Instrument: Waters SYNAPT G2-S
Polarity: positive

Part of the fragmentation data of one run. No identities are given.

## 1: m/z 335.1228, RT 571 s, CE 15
# ++++ [>70%]
213.1064
# +++ [30-70%]
148.0761, 184.8872, 200.8565, 222.9647, 277.1591, 291.1143, 317.1551, 319.1642

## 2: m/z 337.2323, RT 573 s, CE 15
# ++++ [>70%]
245.1008, 337.2301
# +++ [30-70%]
111.8686, 160.9352, 162.0048, 172.9993, 204.1963, 206.9326, 213.0632, 230.8277, 237.0787, 258.7498, 264.2205, 266.0824, 293.3226, 296.7616, 331.3946, 335.2309

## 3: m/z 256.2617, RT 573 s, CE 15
# ++++ [>70%]
222.9500
# +++ [30-70%]
199.1929, 232.9176, 240.0863, 240.7822
# ++ [10-30%]
102.0467, 128.0491, 128.0606, 187.1201, 205.1586, 222.1708, 222.8946, 228.1294, 256.2619

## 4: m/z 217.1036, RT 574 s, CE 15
# ++++ [>70%]
132.0813
# +++ [30-70%]
116.0481, 135.0915, 159.0406, 161.1012, 162.1148, 171.0888, 175.1207, 177.0499, 202.1259, 205.0848, 217.1039
# ++ [10-30%]
189.0446, 203.1561

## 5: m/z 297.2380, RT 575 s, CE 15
# ++++ [>70%]
184.1094, 241.1647
# +++ [30-70%]
107.0925, 147.0772, 162.0486, 162.9931, 184.8872, 198.0472, 222.9060, 236.0788, 249.0071, 267.1060

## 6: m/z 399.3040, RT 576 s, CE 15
# ++++ [>70%]
399.3040
# + [<10%]
128.8691, 147.1029, 199.9277, 204.9966, 224.7453, 263.2623, 278.8956, 279.0611, 297.2212, 303.3035, 305.6738, 311.9533, 320.7194, 326.0717, 334.8624, 359.1653, 390.2514

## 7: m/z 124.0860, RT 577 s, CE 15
# ++++ [>70%]
124.0873
# ++ [10-30%]
119.1099, 124.0830

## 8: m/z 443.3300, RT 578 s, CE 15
# ++++ [>70%]
443.3343
# +++ [30-70%]
184.8904
# ++ [10-30%]
174.9362, 175.1211, 181.0102, 184.8848, 200.8672, 202.8819, 218.0321, 232.0579, 296.2909, 312.8813, 358.2433
# + [<10%]
188.9646, 241.0424, 247.0842, 263.1084, 297.1610

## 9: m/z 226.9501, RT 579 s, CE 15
# ++++ [>70%]
157.0870, 170.0935, 200.1124
# +++ [30-70%]
114.0310, 134.0968, 136.0677, 146.0563, 154.0633, 197.0425, 208.0999, 211.0974

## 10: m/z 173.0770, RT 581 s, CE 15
# ++++ [>70%]
122.0928, 136.1023, 137.9393, 146.1512
# +++ [30-70%]
101.1094, 114.1159, 115.8810, 125.0509, 131.0732, 132.0132, 138.8185, 142.0773, 144.0882, 149.9739, 150.1411, 150.9396, 164.2052, 171.0793

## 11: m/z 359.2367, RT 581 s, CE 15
# ++++ [>70%]
359.2369
# ++ [10-30%]
319.2984
# + [<10%]
156.8866, 184.8877, 184.9769, 186.9095, 201.9196, 217.8851, 224.0262, 226.1300, 255.7254, 263.1161, 319.9651, 325.3632, 326.9552, 328.1056, 336.7860

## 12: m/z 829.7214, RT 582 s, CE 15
# ++++ [>70%]
829.7139
# + [<10%]
202.1012, 229.0778, 241.9500, 272.0458, 361.2349, 376.9857, 408.9622, 413.2639, 448.2153, 473.9439, 508.3282, 565.5102, 566.6785, 573.4705, 587.4860, 684.4865, 793.4077

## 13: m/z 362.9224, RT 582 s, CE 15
# ++++ [>70%]
184.8880, 293.1283, 305.1373
# +++ [30-70%]
147.0040, 161.0197, 185.1909, 231.0931, 242.0704, 243.0970, 276.8298, 301.1832, 351.8261

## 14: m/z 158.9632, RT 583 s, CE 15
# ++++ [>70%]
135.7898, 154.3022
# +++ [30-70%]
115.0778

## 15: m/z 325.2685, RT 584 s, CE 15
# ++++ [>70%]
325.2692
# ++ [10-30%]
125.8544, 129.1623, 143.0044, 145.9961, 164.7951, 226.0972, 322.2473
# + [<10%]
124.9282, 138.0422, 195.7684, 217.1598, 230.9987, 250.8620, 250.9901, 272.1769, 275.3053, 296.0995

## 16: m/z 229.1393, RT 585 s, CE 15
# ++++ [>70%]
143.0711, 153.8979, 168.0645, 171.0900, 194.9949, 210.0508
# +++ [30-70%]
107.0713, 117.0553, 148.0759, 149.0812, 159.8183, 162.1021, 174.1222, 175.0991, 196.8570, 205.2001, 221.7677, 229.1373

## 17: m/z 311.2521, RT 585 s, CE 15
# ++++ [>70%]
192.1976, 298.2469, 311.2547
# +++ [30-70%]
169.1595, 176.9480, 177.0643, 184.8865, 209.9673, 247.0895, 268.1070, 268.2607, 284.1908, 299.9832

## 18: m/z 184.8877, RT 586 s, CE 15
# ++++ [>70%]
172.1130
# +++ [30-70%]
107.0600, 115.0531, 117.0435, 145.0885, 171.1069, 172.0892
# ++ [10-30%]
115.0571, 122.0618

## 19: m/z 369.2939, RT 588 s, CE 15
# ++++ [>70%]
369.2961
# ++ [10-30%]
105.0702, 140.0691
# + [<10%]
162.1338, 181.9883, 184.8957, 192.9774, 201.1595, 242.1736, 245.1123, 268.2557, 283.2595, 285.0698, 302.1411, 324.0660, 326.8244

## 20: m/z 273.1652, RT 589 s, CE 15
# ++++ [>70%]
273.1653
# ++ [10-30%]
115.0602, 123.0789, 135.0012, 135.9340, 147.1121, 156.9492, 158.0302, 176.1450, 213.1015, 219.1154, 226.1169, 235.1384
# + [<10%]
157.0646, 201.1208, 247.1450, 247.3106

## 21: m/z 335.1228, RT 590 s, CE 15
# ++++ [>70%]
184.0831, 283.2335, 298.7870
# +++ [30-70%]
117.9399, 118.0069, 135.8282, 140.0599, 200.1205, 223.8206, 232.2644, 242.8137, 258.0506, 267.0530, 289.2758, 293.1321, 294.9048, 306.1387

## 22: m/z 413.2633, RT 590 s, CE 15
# ++++ [>70%]
156.1783, 189.0153, 295.8297, 413.2608
# +++ [30-70%]
121.0211, 198.9745, 301.1357, 382.2408, 409.7104

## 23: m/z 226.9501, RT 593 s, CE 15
# ++++ [>70%]
149.1077, 170.0776
# +++ [30-70%]
121.9352, 143.0606, 200.0637, 214.0726, 222.2425, 225.0507

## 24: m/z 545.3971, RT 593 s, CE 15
# ++++ [>70%]
184.8884, 190.9108, 226.9473
# +++ [30-70%]
128.9550, 133.8764, 203.1078, 216.9216, 260.0737, 294.8085, 326.9124, 409.1968, 419.2552, 420.2056, 465.2589, 466.2158, 478.9226, 488.9740, 517.8685

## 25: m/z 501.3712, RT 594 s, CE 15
# ++++ [>70%]
501.3705
# + [<10%]
162.0508, 172.2180, 175.8987, 184.8824, 213.0110, 235.0878, 244.8887, 300.1952, 301.2058, 304.8545, 322.8685, 376.0686, 399.9613, 424.7678, 465.2559, 468.3147, 474.7640

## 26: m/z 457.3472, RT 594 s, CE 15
# ++++ [>70%]
457.3473
# +++ [30-70%]
184.8890
# ++ [10-30%]
198.2033, 207.1156, 381.1648, 398.4892
# + [<10%]
184.8820, 185.8869, 252.8725, 291.0812, 309.8647, 323.8668, 345.2023, 366.6531, 390.1579, 412.1463, 428.0732

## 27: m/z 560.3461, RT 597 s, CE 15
# ++++ [>70%]
140.0706, 155.0679, 427.2159
# +++ [30-70%]
129.1474, 139.9991, 202.8618, 292.0130, 324.8658, 339.1580, 425.0722, 426.2094, 521.3756, 541.4220, 543.8346, 560.3459

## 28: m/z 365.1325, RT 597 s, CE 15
# ++++ [>70%]
265.0741
# +++ [30-70%]
175.0478, 200.0903, 208.1092
# ++ [10-30%]
236.9171, 311.1426, 318.2341

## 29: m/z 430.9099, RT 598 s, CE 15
# ++++ [>70%]
311.2944
# +++ [30-70%]
115.8657, 158.9655, 162.0117, 277.0119, 332.0436

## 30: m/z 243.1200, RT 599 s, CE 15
# ++++ [>70%]
218.9719, 219.1452, 227.1236, 243.1236
# +++ [30-70%]
129.0707, 158.0988, 159.0896, 166.9670, 169.0718, 200.1213, 216.1128, 227.1140

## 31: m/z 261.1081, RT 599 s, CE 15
# ++++ [>70%]
132.1019, 157.0897
# +++ [30-70%]
175.1351, 220.1637, 224.1134, 247.1209
# ++ [10-30%]
106.0661, 206.0717

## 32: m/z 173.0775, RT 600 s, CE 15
# ++++ [>70%]
122.9580, 144.0791, 156.0813, 158.0949
# +++ [30-70%]
103.0548, 108.8494, 109.9278, 117.0546, 118.0644, 132.0446, 132.0810, 133.0876, 134.0703, 135.0413, 140.0608, 153.1131, 154.1148, 166.9803

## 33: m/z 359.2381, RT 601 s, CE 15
# ++++ [>70%]
359.2379
# + [<10%]
181.8898, 186.0604, 203.1636, 215.9858, 243.0929, 250.8534, 259.2940, 291.1808, 294.0237, 307.6750, 314.2047, 315.1047, 326.9695, 336.1923, 357.1942

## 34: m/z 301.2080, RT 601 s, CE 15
# ++++ [>70%]
143.0555, 152.0375, 164.1212, 167.0853, 200.0828, 243.1202
# +++ [30-70%]
112.0194, 119.0187, 257.1924, 290.1145

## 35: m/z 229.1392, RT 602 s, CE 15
# ++++ [>70%]
160.1086, 229.1391
# +++ [30-70%]
121.0736, 122.0822, 125.0122, 132.0810, 148.0850, 151.0427, 157.0608, 159.1031, 175.0835, 175.0965, 181.0210
# ++ [10-30%]
136.0764, 213.1147

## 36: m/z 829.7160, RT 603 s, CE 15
# ++++ [>70%]
829.7148
# + [<10%]
354.8930, 387.4629, 425.6748, 464.7593, 513.2735, 532.9323, 537.4874, 551.5065, 560.4573, 573.4800, 574.4936, 607.8085, 613.8526, 641.3709, 673.5508, 687.7201, 753.6084

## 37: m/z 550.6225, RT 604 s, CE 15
# ++++ [>70%]
550.6255
# ++ [10-30%]
298.3450
# + [<10%]
128.9550, 146.1170, 191.9032, 303.9671, 331.2935, 343.1141, 348.2544, 364.7596, 395.9478, 409.8051, 412.3635, 447.2911, 473.4322, 477.1285, 481.3019, 490.1245

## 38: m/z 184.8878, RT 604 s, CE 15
# ++++ [>70%]
142.0524, 174.8776
# +++ [30-70%]
118.0593

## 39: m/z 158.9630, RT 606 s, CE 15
# ++++ [>70%]
115.0531, 144.0793

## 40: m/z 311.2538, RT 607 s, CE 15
# ++++ [>70%]
156.0807, 178.0890, 184.8871, 244.8126
# +++ [30-70%]
148.0891, 160.0477, 187.1147, 189.1107, 193.9942, 268.2552, 271.0602, 272.2157

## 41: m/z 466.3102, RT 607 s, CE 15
# ++++ [>70%]
151.9789, 286.8534, 364.8207, 466.3156
# +++ [30-70%]
135.0791, 205.1342, 237.1104

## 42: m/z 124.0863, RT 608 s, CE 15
# ++++ [>70%]
107.0600, 114.0603, 124.0831, 124.0872
# +++ [30-70%]
103.9475, 106.9967, 119.0582

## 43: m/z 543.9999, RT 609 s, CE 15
# ++++ [>70%]
543.9938
# +++ [30-70%]
294.0299
# ++ [10-30%]
144.9680, 183.9794, 184.8875, 194.2115, 216.9194, 227.1305, 233.0376, 255.2862, 264.3164, 296.3024, 307.9820, 318.1380, 407.7856, 408.1358, 494.5450, 525.3354

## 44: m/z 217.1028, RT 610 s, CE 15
# ++++ [>70%]
199.0856
# +++ [30-70%]
128.9073, 144.0873, 161.1110, 174.9512, 178.1151, 201.0417, 201.0882, 217.1017
# ++ [10-30%]
115.0512

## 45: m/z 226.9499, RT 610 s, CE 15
# ++++ [>70%]
149.0721, 181.0758
# +++ [30-70%]
128.0494, 147.0963, 148.1238, 171.0969, 174.0640, 182.0841, 199.1033, 200.1150, 212.1167

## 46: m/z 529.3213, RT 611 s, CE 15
# ++++ [>70%]
107.0844, 181.9824
# +++ [30-70%]
110.1048, 182.8931, 192.1917, 226.9507, 256.8898, 259.0661, 315.1854, 335.0969, 386.1854, 396.1890, 464.1146
# ++ [10-30%]
202.8586, 289.8614, 322.1560, 337.9719, 404.0312

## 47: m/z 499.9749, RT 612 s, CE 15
# ++++ [>70%]
262.1216, 499.9741
# +++ [30-70%]
172.0399, 205.2061, 266.1429, 304.1848, 304.8484, 307.1801, 311.7257, 321.7934, 321.8351, 327.3094, 335.8734, 365.9586, 372.2380, 406.9185, 488.2752, 494.9521

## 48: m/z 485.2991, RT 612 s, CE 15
# ++++ [>70%]
227.0703, 239.9947, 426.6950, 485.2981
# +++ [30-70%]
154.9653, 158.0274, 182.8596, 194.1204, 240.9746, 309.2084, 347.2226, 386.6630, 399.6942, 419.3052, 427.1891, 432.4448, 445.6931, 456.5272

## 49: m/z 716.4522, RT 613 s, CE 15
# ++++ [>70%]
716.4557
# ++ [10-30%]
637.6115
# + [<10%]
235.2723, 239.8564, 252.8739, 354.3085, 416.7140, 418.8493, 442.9384, 542.4238, 556.2142, 573.9461, 577.0281, 578.3612, 595.9535, 608.5071, 621.3957, 650.9208

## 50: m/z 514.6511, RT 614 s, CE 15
# ++++ [>70%]
169.1840, 311.2914, 379.2128, 447.1432
# +++ [30-70%]
132.0132, 206.0877, 242.9260, 245.0767, 246.9072, 269.7405, 270.8875, 320.8610, 366.0892, 373.1760, 398.2706, 458.7577, 486.3337, 495.9603

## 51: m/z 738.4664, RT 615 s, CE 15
# ++++ [>70%]
411.1242, 504.7674, 628.3962, 673.6455
# +++ [30-70%]
128.9500, 135.0041, 191.0282, 244.8818, 264.9279, 301.2080, 324.2240, 356.9444, 461.3914, 599.4108, 601.5220, 609.7659, 635.9464, 673.9313

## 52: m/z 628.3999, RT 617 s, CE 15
# ++++ [>70%]
628.4005
# + [<10%]
201.1239, 281.3252, 286.0807, 301.2096, 380.9633, 384.1552, 464.1053, 473.7419, 479.9878, 491.9503, 527.0803, 529.3304, 542.4470, 568.4490, 576.0593, 597.1653, 617.1496

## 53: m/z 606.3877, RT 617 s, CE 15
# ++++ [>70%]
606.3884
# + [<10%]
127.8592, 148.8348, 245.8062, 267.0006, 276.7859, 278.1952, 328.3801, 355.0680, 372.6689, 376.1815, 385.1109, 387.1276, 422.9131, 526.5887, 547.9333, 555.6340, 581.1661

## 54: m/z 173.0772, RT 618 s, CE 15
# ++++ [>70%]
119.0610, 131.0694, 132.0685, 144.0786
# +++ [30-70%]
105.0618, 117.0438, 117.0579, 137.0129, 142.0749, 147.0782, 154.0660, 157.0750, 159.0677
# ++ [10-30%]
147.0869, 158.0987

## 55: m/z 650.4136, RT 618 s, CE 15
# ++++ [>70%]
584.3700
# +++ [30-70%]
220.1869, 226.9550, 335.2553, 434.3652, 584.8663, 584.8887
# ++ [10-30%]
106.9492, 197.0119, 218.0527, 244.8875, 342.0921, 361.9269, 381.8861, 468.7688, 474.6993, 504.7379, 610.0935

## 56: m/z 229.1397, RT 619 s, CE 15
# ++++ [>70%]
107.0582, 146.0985, 160.0807, 189.1145, 198.0940
# +++ [30-70%]
116.0587, 124.0852, 144.0794, 147.1001, 157.0816, 171.0916, 186.0420

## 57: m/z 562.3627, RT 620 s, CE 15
# ++++ [>70%]
562.3634
# + [<10%]
119.9833, 224.9225, 277.7431, 331.8797, 343.7581, 356.1451, 391.2034, 406.1956, 430.3911, 432.0179, 442.8937, 466.3087, 472.1122, 481.2328, 494.2557, 500.2502, 537.8259

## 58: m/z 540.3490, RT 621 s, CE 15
# ++++ [>70%]
540.3477
# + [<10%]
119.0629, 298.9143, 314.0232, 339.2991, 363.8170, 371.3297, 405.9939, 412.4745, 417.8495, 428.1698, 435.3905, 453.6750, 477.8546, 484.1061, 491.9990, 497.9310, 513.5651

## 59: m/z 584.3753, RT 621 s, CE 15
# ++++ [>70%]
158.8132, 218.0483, 226.9560, 506.9893, 561.9129
# +++ [30-70%]
158.9636, 207.0356, 245.8884, 260.7857, 289.8997, 323.3653, 360.9374, 382.7516, 400.1006, 479.3560, 493.0450, 563.2242, 565.6854

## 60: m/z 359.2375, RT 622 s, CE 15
# ++++ [>70%]
359.2376
# + [<10%]
115.9387, 119.0884, 160.1102, 266.1607, 303.1473, 338.2533, 357.2664

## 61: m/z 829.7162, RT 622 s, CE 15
# ++++ [>70%]
829.7220
# + [<10%]
218.9164, 264.0678, 264.2537, 314.3390, 424.6526, 463.1118, 489.0556, 498.3458, 498.5734, 551.5001, 559.4652, 561.4674, 577.4390, 587.4714, 598.4557, 718.8368, 820.8451

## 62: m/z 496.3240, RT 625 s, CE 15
# ++++ [>70%]
158.9626
# ++ [10-30%]
156.0442, 169.0406, 226.9379, 305.8551, 453.1928, 473.1556, 481.8219, 496.3299

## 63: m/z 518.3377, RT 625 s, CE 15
# ++++ [>70%]
217.1212, 315.2020, 365.2047, 518.3416
# +++ [30-70%]
247.0311, 306.1189, 370.2614, 383.1753

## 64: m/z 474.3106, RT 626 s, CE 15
# ++++ [>70%]
158.0324, 463.0250, 463.5274, 474.3116
# +++ [30-70%]
261.1037, 324.9870, 344.8108, 364.1797, 458.2958

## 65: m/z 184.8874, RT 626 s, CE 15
# ++++ [>70%]
107.0590, 170.0690
# +++ [30-70%]
103.0509, 131.0759, 157.0839, 168.0760, 183.0914

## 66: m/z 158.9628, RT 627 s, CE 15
# ++++ [>70%]
143.0713
# +++ [30-70%]
135.0892

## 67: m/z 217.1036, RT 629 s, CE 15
# ++++ [>70%]
128.0597, 175.1098, 214.9791
# +++ [30-70%]
107.0462, 118.0640, 120.0804, 135.0872, 135.1028, 139.0067, 163.1204

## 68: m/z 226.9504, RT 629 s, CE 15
# ++++ [>70%]
115.0508, 128.0533
# +++ [30-70%]
126.1024, 134.0981, 170.0609, 183.1272, 192.8154, 198.8940, 217.1698

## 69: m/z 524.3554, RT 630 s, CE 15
# ++++ [>70%]
524.3544
# + [<10%]
123.1022, 133.9866, 161.0175, 169.0436, 184.8911, 185.8900, 202.8463, 316.2077, 322.9512, 329.2422, 335.1798, 351.2124, 413.3322, 452.8179, 464.2973, 483.5542, 507.2803

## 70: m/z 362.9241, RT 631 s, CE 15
# ++++ [>70%]
121.0127, 258.2282, 261.1390, 268.2181
# +++ [30-70%]
128.1175, 131.9521, 169.1662, 177.9592, 216.1756, 245.7752, 273.2693, 305.1655, 310.0279, 317.9090, 318.0448, 321.3249, 325.0284, 358.3026

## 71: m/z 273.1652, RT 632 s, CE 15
# ++++ [>70%]
273.1646
# +++ [30-70%]
176.1764
# ++ [10-30%]
103.1192, 148.0841, 178.2109, 207.0373, 209.0294, 214.0983, 259.1131
# + [<10%]
166.9643, 194.0568, 198.9259, 215.1268, 224.7700, 265.9590

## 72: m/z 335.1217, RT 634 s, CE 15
# ++++ [>70%]
124.0877, 175.1127, 275.0981
# +++ [30-70%]
196.0861, 270.2463, 280.1013, 291.0722, 322.1013

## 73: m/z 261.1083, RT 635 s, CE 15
# ++++ [>70%]
245.1282
# +++ [30-70%]
106.0651, 135.0927, 138.0891, 148.0753

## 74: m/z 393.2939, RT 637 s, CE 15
# ++++ [>70%]
393.2932
# + [<10%]
136.0514, 145.0175, 160.0896, 181.1064, 188.0302, 280.2956, 281.1647, 289.1725, 305.3582, 313.1097, 330.3950, 333.9995, 334.9213, 339.2188, 354.0553, 382.9862, 389.2306
